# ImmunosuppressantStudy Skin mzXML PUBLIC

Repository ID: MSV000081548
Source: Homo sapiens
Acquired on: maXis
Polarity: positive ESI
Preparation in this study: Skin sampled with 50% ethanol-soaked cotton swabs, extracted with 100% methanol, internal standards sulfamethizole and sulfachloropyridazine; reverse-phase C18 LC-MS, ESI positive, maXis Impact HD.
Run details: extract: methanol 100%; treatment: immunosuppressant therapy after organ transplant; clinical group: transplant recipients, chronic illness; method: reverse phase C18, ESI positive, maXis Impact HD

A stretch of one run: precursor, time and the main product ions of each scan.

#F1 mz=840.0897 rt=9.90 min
Ion m/z = 283.2638 284.2668 840.0884 255.2328 311.2932
Height = 10000 2634 512 490 446

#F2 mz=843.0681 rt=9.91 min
Ion m/z = 283.2632 843.0674 284.2666 311.2930 840.5870 839.6440 377.2146
Height = 10000 5342 2847 603 487 467 432

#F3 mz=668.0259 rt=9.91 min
Ion m/z = 311.2949 312.2988
Height = 10000 2125

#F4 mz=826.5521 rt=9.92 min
Ion m/z = 283.2619 311.2944 421.2393 284.2709 377.2139 517.3507 672.9846 823.0634 345.2108 556.3717 753.4707 168.1040 636.4582 823.6643 814.0106 822.5635 823.5576 312.2903 803.2003 706.8436 797.1104 212.9351
Height = 10000 4294 2480 2159 2134 2026 1920 1866 1600 1547 1493 1387 1281 1227 1173 1173 1173 1147 1147 1067 1067 1040

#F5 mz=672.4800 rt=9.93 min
Ion m/z = 672.4800 311.2948 312.2976 313.3000
Height = 10000 7085 1976 316

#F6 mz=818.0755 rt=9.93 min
Ion m/z = 283.2633 284.2666 311.2954 818.0707
Height = 10000 2180 454 426

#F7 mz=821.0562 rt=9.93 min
Ion m/z = 283.2633 821.0544 284.2670 818.5776 377.2133 285.2681 311.2942 255.2336
Height = 10000 6416 2498 573 557 525 498 403

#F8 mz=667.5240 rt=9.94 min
Ion m/z = 311.2950 312.2972 636.4503
Height = 10000 2296 656

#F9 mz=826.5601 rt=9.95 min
Ion m/z = 283.2641 311.2925 284.2643 312.2970 823.5139 133.0860 824.8009 339.3305 135.1165 762.0766 797.0988 797.2930 814.9476 177.1130 825.0110 313.2900 487.2887 513.3336 823.1008 333.1886 377.2158 416.3349
Height = 10000 7422 3574 2285 1426 1230 1113 1094 1055 1035 1035 1035 1016 996 996 977 977 977 957 918 898 898

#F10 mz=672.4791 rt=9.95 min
Ion m/z = 672.4789 311.2937 312.2987 636.4518 636.9534 283.2615 637.4526 421.2348 637.9445
Height = 10000 4309 1208 887 600 567 433 196 173

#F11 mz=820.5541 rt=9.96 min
Ion m/z = 820.5520 283.2629 311.2949 284.2676 805.4861 797.2905 767.2659 767.4682 806.2869 312.2926 377.2124 226.9488 218.9237 421.2425 805.6980 177.1136 805.8900 762.0601 789.0902 216.9202 818.2540 779.2808
Height = 10000 9517 4038 2472 1346 1025 989 989 952 851 833 824 769 723 723 696 659 595 595 586 577 568

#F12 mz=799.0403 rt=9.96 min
Ion m/z = 799.0408 283.2625 311.2941 284.2657 797.2934 796.8893 797.0860 797.4929 796.6871 377.2134 421.2408 788.0839 788.2890 226.9509 388.8539 320.8694 770.2913 770.6816 333.1901 770.4677 796.0667 133.0875
Height = 10000 8573 3830 3298 3238 3153 2944 2402 2068 1451 1431 1399 1044 971 961 752 731 731 689 689 689 679

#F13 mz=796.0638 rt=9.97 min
Ion m/z = 283.2628 311.2957 284.2663 312.2963 226.9518 333.1866 779.8829 779.2736 177.1111 158.9644 779.6765 188.1075 377.2141 502.3096 758.6665 524.8365 779.0745 321.2363 651.4230 421.2478 670.4113 639.3505
Height = 10000 3523 3113 1340 883 778 746 722 714 706 650 634 610 570 546 530 514 490 465 441 441 433
